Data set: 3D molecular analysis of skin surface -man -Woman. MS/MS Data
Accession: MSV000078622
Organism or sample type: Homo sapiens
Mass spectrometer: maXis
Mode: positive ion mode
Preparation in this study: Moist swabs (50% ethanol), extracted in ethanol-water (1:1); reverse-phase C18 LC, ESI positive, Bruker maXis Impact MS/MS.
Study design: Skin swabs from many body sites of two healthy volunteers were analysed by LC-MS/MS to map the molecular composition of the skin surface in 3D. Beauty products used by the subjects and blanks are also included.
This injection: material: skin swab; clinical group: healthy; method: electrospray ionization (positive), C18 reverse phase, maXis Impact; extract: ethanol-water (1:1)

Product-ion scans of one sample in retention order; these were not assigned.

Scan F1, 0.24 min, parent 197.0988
# m/z  RelativeIntensity
95.9913  0.29
97.0275  0.20
110.0062  0.21
112.0044  0.20
116.9698  0.24
118.1155  0.28
130.9794  0.20
138.0518  0.18
138.0672  0.21
143.9941  0.18
150.8683  0.19
150.9905  0.20
152.9408  0.14
153.0343  0.18
153.0664  0.16
158.0027  0.27
158.0318  0.20
162.0557  0.21
165.9960  0.16
174.0316  0.29
176.0378  0.09
179.0182  0.19
179.0878  0.62
179.9700  0.21
180.0394  0.20
180.0712  0.22
181.0047  0.23
181.0561  0.58
194.9779  0.29
197.0999  1.00

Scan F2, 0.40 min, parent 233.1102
# m/z  RelativeIntensity
106.1396  0.14
110.0667  0.69
112.0170  0.64
119.9654  0.67
121.0577  0.60
125.0266  0.74
128.9443  0.28
133.0969  0.85
144.0108  0.10
144.9557  0.67
144.9748  0.69
146.0431  0.76
146.9729  0.78
154.9630  0.29
170.0432  0.93
170.9761  0.83
171.1114  0.83
187.1087  0.90
193.9233  0.53
195.0278  0.57
197.0172  0.74
198.0353  1.00
207.9640  0.69
214.0052  0.74
217.0700  0.95

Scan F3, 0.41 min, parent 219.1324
# m/z  RelativeIntensity
106.0411  0.24
116.0482  0.41
128.1027  0.47
132.0428  0.43
132.0931  0.28
133.1014  0.15
153.0957  0.34
167.1053  0.40
169.0843  0.40
171.1478  0.34
173.0405  0.44
173.1263  0.79
174.9857  0.33
175.0838  0.82
176.1159  0.71
177.0027  0.44
177.9412  0.52
183.1985  0.19
185.0536  0.55
189.1202  0.37
195.0139  0.34
201.1249  0.52
202.1224  0.39
203.0259  0.20
216.1210  0.35
217.1035  0.81
217.1549  0.77
219.1311  1.00

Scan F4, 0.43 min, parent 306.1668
# m/z  RelativeIntensity
80.9636  0.19
83.9635  0.42
89.1152  0.35
105.0658  0.38
129.0595  0.38
143.9797  0.22
145.0227  0.33
147.0738  0.28
157.0547  0.36
173.0379  0.31
173.8608  0.08
175.0729  1.00
189.0655  0.33
190.9858  0.35
197.0618  0.29
203.9741  0.28
205.1154  0.17
219.1359  0.58
219.1684  0.15
222.9972  0.20
227.0121  0.40
227.9246  0.11
248.1190  0.36
248.9347  0.22
258.0723  0.06
260.0293  0.22
260.0774  0.35
263.2692  0.04
280.8658  0.32
288.1538  0.26
306.1695  0.14

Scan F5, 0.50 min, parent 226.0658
# m/z  RelativeIntensity
105.0679  0.15
116.0824  0.22
120.0481  0.19
120.0775  0.76
121.9878  0.21
122.9988  0.16
124.0228  0.29
124.0693  0.25
132.0770  0.15
138.9805  0.23
145.9324  0.19
157.9799  0.17
158.9670  0.19
161.9494  0.20
166.0317  0.22
166.0835  0.57
167.0871  0.17
167.1053  0.22
171.1009  0.16
180.0753  0.21
182.0984  0.21
182.9681  0.28
185.0888  0.25
186.9507  0.14
191.1893  0.15
192.0571  0.20
192.0957  0.20
196.0880  0.18
199.0137  0.25
201.0402  0.16
207.0437  0.15
209.0904  0.20
209.1508  0.16
217.1402  0.20
224.1160  0.17
226.0663  1.00

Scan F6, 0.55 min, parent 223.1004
# m/z  RelativeIntensity
95.0789  0.32
114.0502  0.50
116.1275  0.32
116.9847  0.48
130.0471  0.30
132.0382  0.35
136.0773  0.35
161.0488  0.34
162.9816  0.35
163.0298  0.36
166.9536  0.36
186.9943  0.50
205.0840  0.32
206.0627  0.42
207.0466  1.00

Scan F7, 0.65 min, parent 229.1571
# m/z  RelativeIntensity
98.9542  0.28
145.1810  0.29
148.0824  0.21
150.0285  0.38
151.0467  0.37
164.9617  0.23
171.1375  0.23
182.9966  0.26
183.1043  0.26
185.0240  0.25
185.9835  0.23
186.9606  1.00
189.9752  0.30
190.9612  0.28
192.1014  0.07
199.7782  0.07
204.0197  0.15
207.9583  0.20
208.1392  0.38
227.0723  0.25
227.1083  0.31
227.2042  0.22
229.1543  0.85

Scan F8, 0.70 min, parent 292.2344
# m/z  RelativeIntensity
111.0544  0.09
115.0556  0.08
116.1147  0.04
130.9976  0.08
140.1067  0.07
142.1215  0.10
151.0320  0.11
153.9218  0.09
159.0976  0.09
159.9824  0.06
160.1309  1.00
161.1374  0.07
162.9995  0.05
177.9732  0.10
209.0762  0.05
221.1528  0.10
231.1629  0.12
246.0140  0.09
247.1234  0.08
251.8129  0.07
255.2096  0.05
256.1961  0.08
273.2015  0.07
274.2320  0.09
292.2381  0.06

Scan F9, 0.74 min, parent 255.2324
# m/z  RelativeIntensity
92.0548  0.48
113.0704  0.55
166.0907  0.82
191.1756  0.75
195.9098  0.59
199.1373  0.39
207.0008  0.54
213.0194  0.70
214.0139  0.77
239.1506  0.88
240.2024  0.57
252.9984  0.46
253.1276  1.00
253.1536  0.62
255.2349  0.79

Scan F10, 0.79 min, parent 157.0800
# m/z  RelativeIntensity
106.9871  0.63
110.0646  0.44
113.0556  0.70
114.0481  0.48
141.9544  1.00
155.0398  0.71
155.0720  0.82
157.0825  0.53

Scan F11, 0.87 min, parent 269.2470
# m/z  RelativeIntensity
119.0104  0.46
158.9582  0.48
166.9871  0.56
178.0422  0.55
178.1697  0.16
180.9831  0.43
208.9869  0.32
211.1097  0.40
221.0300  0.41
229.1156  0.41
242.0721  0.39
249.1168  0.46
251.2306  0.33
267.1372  0.32
267.1794  1.00

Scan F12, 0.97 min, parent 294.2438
# m/z  RelativeIntensity
102.0866  0.13
132.1114  0.16
139.0698  0.18
142.1232  0.23
143.1261  0.14
147.0766  0.13
160.1317  1.00
160.1637  0.25
161.1373  0.18
162.1342  0.19
167.0616  0.20
182.0771  0.19
249.1546  0.19
251.9266  0.14
257.1014  0.15
272.2878  0.18
277.1277  0.20
294.2472  0.17

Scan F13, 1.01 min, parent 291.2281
# m/z  RelativeIntensity
129.0619  0.20
136.0774  0.27
140.0996  0.24
145.0971  0.03
153.9416  0.26
157.1308  0.31
160.1315  1.00
176.0298  0.08
182.0717  0.25
198.8988  0.30
203.8349  0.33
204.0026  0.32
211.0172  0.22
219.1302  0.19
229.1069  0.31
232.9089  0.17
233.1519  0.18
247.1057  0.23
248.9976  0.25
249.0447  0.31
273.2166  0.61
273.2443  0.23
289.1674  0.17
289.2114  0.29

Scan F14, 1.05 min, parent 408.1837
# m/z  RelativeIntensity
173.9974  0.56
182.0825  0.42
188.0671  0.40
189.0775  0.41
205.0986  1.00
210.1480  0.35
221.0847  0.54
223.1044  0.41
238.0607  0.42
247.8497  0.38
255.2700  0.34
277.1629  0.36
303.1045  0.36
318.0789  0.45
322.2093  0.37
335.9081  0.39
347.1986  0.30
355.9747  0.16
366.9769  0.69
373.1864  0.38
383.2603  0.15
390.9854  0.30
391.1821  0.41
392.0052  0.33
408.1828  0.40

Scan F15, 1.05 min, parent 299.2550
# m/z  RelativeIntensity
109.0980  0.38
161.0591  0.32
167.0720  0.33
194.9973  0.18
207.0095  0.29
219.0095  0.35
221.1439  0.24
225.0198  0.44
227.1742  0.21
237.1281  0.30
239.2412  0.46
239.9281  0.27
241.0236  0.48
257.2483  1.00
258.2547  0.38
258.9492  0.25
281.2463  0.21
297.1369  0.32
297.1643  0.34
297.2364  0.23

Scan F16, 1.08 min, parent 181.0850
# m/z  RelativeIntensity
97.9628  0.69
100.9277  0.31
119.9741  0.04
124.0472  0.32
125.9138  0.17
141.9583  0.41
155.0720  0.44
159.9648  0.31
181.0816  1.00

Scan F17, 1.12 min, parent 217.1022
# m/z  RelativeIntensity
95.8841  0.25
126.0344  0.21
156.9661  0.16
173.1115  0.20
174.9910  0.17
179.0047  0.04
183.9967  0.21
193.9870  0.17
197.1485  0.16
215.0633  0.12
217.1025  1.00

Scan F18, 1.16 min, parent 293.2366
# m/z  RelativeIntensity
78.9350  0.27
115.9582  0.16
136.0704  0.19
141.8647  0.14
142.1255  0.24
151.0417  0.15
159.0072  0.09
160.1309  1.00
161.0590  0.19
161.1351  0.26
161.9568  0.13
182.0770  0.24
203.9429  0.12
247.1013  0.22
252.0529  0.20
271.7298  0.13
273.2158  0.20
273.9387  0.14
274.2253  0.16
291.0723  0.13
291.1458  0.24

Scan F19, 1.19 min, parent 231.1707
# m/z  RelativeIntensity
127.0351  0.34
141.0835  0.25
141.9571  0.19
144.9580  0.12
145.9588  0.27
148.0895  0.31
151.0368  0.26
155.9902  0.24
156.0648  0.27
160.1007  0.33
161.9695  0.19
162.9638  0.30
173.8451  0.29
183.1091  1.00
185.0970  0.23
190.9528  0.05
191.9744  0.22
211.1009  0.19
229.0827  0.19
229.1188  0.41
229.1566  0.56

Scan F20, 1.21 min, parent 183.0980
# m/z  RelativeIntensity
97.9625  0.10
100.9277  0.10
102.0162  0.14
121.9680  0.05
125.0154  0.10
128.9759  0.09
141.0433  0.09
141.9513  0.24
164.0554  0.15
165.0152  0.09
165.0919  0.11
166.9587  0.12
178.8555  0.08
181.0780  0.11
183.0959  1.00

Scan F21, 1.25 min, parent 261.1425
# m/z  RelativeIntensity
97.0608  0.18
123.0783  0.27
130.0480  0.33
132.1003  1.00
133.0965  0.31
141.0032  0.26
148.0412  0.34
168.0586  0.13
172.9568  0.29
174.9937  0.17
185.1106  0.23
187.9181  0.18
189.1149  0.11
198.1123  0.54
201.0347  0.22
201.1137  0.29
203.0544  0.26
209.1855  0.14
214.0722  0.24
215.1363  0.25
220.0769  0.26
227.0513  0.25
228.0089  0.17
228.2283  0.30
231.0086  0.26
243.0794  0.31
243.1353  0.19
243.7252  0.18
244.1141  0.23
245.0629  0.23
245.0882  0.26
259.0327  0.26
261.1389  0.96

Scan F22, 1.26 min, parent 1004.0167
# m/z  RelativeIntensity
299.1473  0.43
303.8498  0.27
422.3211  0.31
511.1411  0.04
530.8400  0.38
566.0590  0.25
660.9412  0.16
757.7332  0.17
771.3185  0.24
776.0623  0.29
790.6661  0.34
797.6593  0.09
806.3664  0.31
821.9415  0.33
824.3509  0.29
844.4641  0.32
853.6840  0.21
886.1700  0.26
907.1212  0.38
914.7972  0.23
926.1599  0.16
943.9828  1.00
944.0751  0.40
944.9841  0.67
945.9716  0.28
946.0144  0.14
946.6939  0.28
971.3442  0.17

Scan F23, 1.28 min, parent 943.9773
# m/z  RelativeIntensity
273.0865  1.00
318.0861  0.66
343.9174  0.62
367.1905  0.57
371.0712  0.67
382.8085  0.43
517.7673  0.57
536.9973  0.66
702.8096  0.62
781.5771  0.84
834.9034  0.91
852.1092  0.60
879.0698  0.59
882.4125  0.31
888.5355  0.33

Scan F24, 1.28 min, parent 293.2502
# m/z  RelativeIntensity
127.0957  0.28
140.1020  0.20
142.1210  0.75
152.0929  0.20
160.1308  1.00
166.9949  0.20
186.0107  0.32
204.9218  0.16
210.9045  0.20
223.0390  0.13
232.0321  0.21
233.0938  0.27
235.0856  0.23
244.8668  0.09
249.1014  0.19
273.0404  0.16
273.2095  0.22
274.2273  0.19
275.2613  0.05
276.9411  0.25
277.2127  0.13
291.0928  0.25

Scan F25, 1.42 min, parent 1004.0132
# m/z  RelativeIntensity
386.4498  0.13
687.1238  0.13
715.8475  0.11
721.8766  0.10
823.0430  0.10
826.3976  0.14
921.9858  0.13
927.3594  0.07
928.0140  0.07
941.9668  0.16
943.9828  1.00
944.3564  0.06
945.0151  0.13
945.0965  0.13
946.0267  0.15
946.3939  0.04
948.5930  0.09
948.7278  0.15
954.4492  0.09

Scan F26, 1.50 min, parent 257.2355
# m/z  RelativeIntensity
103.0703  0.64
131.9903  0.37
140.0361  0.80
186.9211  0.58
195.0570  0.64
195.1058  1.00
196.1440  0.44
219.2040  0.68
239.1397  0.25
240.9990  0.56
241.1195  0.95
255.1557  0.73

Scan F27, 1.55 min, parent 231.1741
# m/z  RelativeIntensity
94.0591  0.39
116.0653  0.31
128.1050  0.27
157.9500  0.32
157.9850  0.36
170.9760  0.32
172.1255  0.39
175.1174  0.33
179.9085  0.36
187.1196  0.07
189.9504  0.37
197.0004  0.34
207.1211  0.35
214.9028  0.16
229.0135  0.28
229.1120  0.26
229.1500  1.00
229.2033  0.17

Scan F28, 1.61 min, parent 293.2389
# m/z  RelativeIntensity
98.0613  0.25
115.0470  0.21
123.0408  0.23
139.0345  0.23
151.0368  0.24
152.8201  0.18
153.0687  0.19
160.0529  0.10
160.1300  1.00
161.1373  0.27
173.1322  0.21
182.0768  0.21
247.1146  0.21
273.2226  0.29
291.0927  0.21
293.2415  0.57

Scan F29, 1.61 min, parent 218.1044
# m/z  RelativeIntensity
113.0768  0.66
157.0310  0.43
157.9250  1.00
159.0976  0.74
167.9528  0.89
183.0935  0.58
183.1608  0.11
185.0862  0.68

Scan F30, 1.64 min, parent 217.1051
# m/z  RelativeIntensity
110.9746  0.70
157.1007  1.00
177.9651  0.57
197.0450  0.79
199.9497  0.71
202.9805  0.48

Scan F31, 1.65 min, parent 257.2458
# m/z  RelativeIntensity
126.8377  0.24
133.0807  0.44
140.1113  0.38
150.8680  0.27
187.1766  0.50
195.0944  0.45
195.1138  0.39
196.9751  0.44
199.1035  0.16
207.1353  0.43
219.2154  0.33
222.0858  0.37
227.0181  0.30
227.0930  0.43
239.1455  1.00
240.1529  0.31
242.0657  0.37
257.2469  0.55

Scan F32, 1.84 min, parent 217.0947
# m/z  RelativeIntensity
79.9566  0.12
97.1001  0.04
116.0440  0.13
118.0614  0.12
132.9019  0.09
133.9985  0.13
143.0715  0.26
144.0797  1.00
144.1279  0.11
144.1685  0.04
145.0843  0.17
151.8525  0.15
151.9334  0.10
157.0884  0.11
160.0857  0.11
174.8938  0.13
174.9833  0.11
181.0823  0.13
184.1021  0.11
186.0351  0.11
188.0219  0.10
193.0017  0.14
195.0947  0.16
199.1010  0.12
201.0009  0.13
210.7803  0.09
214.8679  0.08
215.0518  0.15
215.1130  0.16

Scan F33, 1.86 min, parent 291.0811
# m/z  RelativeIntensity
95.9562  0.21
98.9838  0.15
118.0678  0.21
119.0471  0.22
123.0372  0.46
124.0450  0.19
139.0088  0.18
139.0332  0.60
142.0686  0.23
144.0490  0.23
144.0960  0.14
147.0393  0.38
158.1077  0.19
160.1317  1.00
161.0565  0.18
161.1311  0.24
163.0401  0.19
165.0549  0.26
173.0982  0.16
188.0683  0.20
199.0026  0.24
205.0927  0.28
208.8374  0.11
245.0536  0.13
253.1916  0.15
257.0728  0.21
262.0454  0.23
269.9777  0.08
273.2172  0.26
273.2870  0.22
274.2057  0.14
291.0821  0.18

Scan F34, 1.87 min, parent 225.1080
# m/z  RelativeIntensity
141.9619  0.25
141.9856  0.20
142.9500  0.18
143.9941  0.31
153.9811  0.28
155.0646  0.20
161.0565  0.24
165.0486  0.09
177.0002  0.28
182.9616  0.19
185.9916  0.19
204.9303  0.16
205.0272  0.18
206.9751  0.13
209.0934  0.28
210.1422  0.27
223.0988  1.00
225.1069  0.36

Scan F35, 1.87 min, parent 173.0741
# m/z  RelativeIntensity
119.0126  0.39
126.0367  0.32
127.1069  0.28
130.0064  0.40
130.8860  0.20
131.9285  0.56
139.0674  0.12
146.0864  0.16
150.0163  0.48
154.9605  0.36
155.1067  0.33
171.0932  0.41
173.0764  1.00

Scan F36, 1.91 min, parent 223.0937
# m/z  RelativeIntensity
95.9680  0.17
118.0247  0.20
141.9525  0.12
150.0576  0.23
165.0845  0.21
174.0710  0.06
174.9859  0.07
175.9930  0.18
176.0695  0.21
179.0634  0.20
182.9886  0.22
183.1044  0.14
187.0979  0.24
189.0164  0.25
189.0493  0.07
201.0602  0.25
205.0130  0.16
209.7617  0.15
221.0789  0.19
223.0944  1.00

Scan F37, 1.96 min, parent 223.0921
# m/z  RelativeIntensity
99.0275  0.36
135.0741  0.32
152.9605  0.34
163.9613  0.28
163.9868  0.24
178.0370  0.35
182.1148  0.22
187.0462  0.32
207.0897  0.20
223.0907  1.00

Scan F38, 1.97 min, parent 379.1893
# m/z  RelativeIntensity
128.8811  0.09
181.0823  0.17
199.0954  0.12
240.0206  0.12
250.0800  0.10
254.1236  0.17
295.2156  0.09
309.7231  0.10
313.0768  0.13
319.0238  0.14
320.0803  0.14
321.2385  0.17
326.1507  0.07
328.0727  0.06
333.0585  0.15
338.1806  0.11
340.2949  0.09
341.3463  0.07
347.1987  0.12
359.1319  0.16
360.1698  0.11
376.3532  0.08
377.0948  0.16
377.2108  0.12
379.1934  1.00

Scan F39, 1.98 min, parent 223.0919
# m/z  RelativeIntensity
105.0639  0.21
110.1022  0.21
130.9589  0.12
141.9608  0.36
150.0651  0.32
150.0871  0.26
157.9927  0.27
176.0695  0.31
179.0475  0.18
181.1975  0.26
181.9886  0.20
184.9889  0.18
195.9350  0.10
197.1291  0.29
208.2225  0.18
209.8395  0.05
209.9779  0.09
221.0730  0.19
223.0909  1.00

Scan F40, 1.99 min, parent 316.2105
# m/z  RelativeIntensity
99.0393  0.38
103.0905  0.44
118.1263  0.16
129.1004  0.47
176.0405  0.41
176.0801  0.46
208.0703  0.23
216.1147  0.76
229.0077  0.40
232.9971  0.48
238.1252  0.13
279.2442  0.17
316.2087  1.00
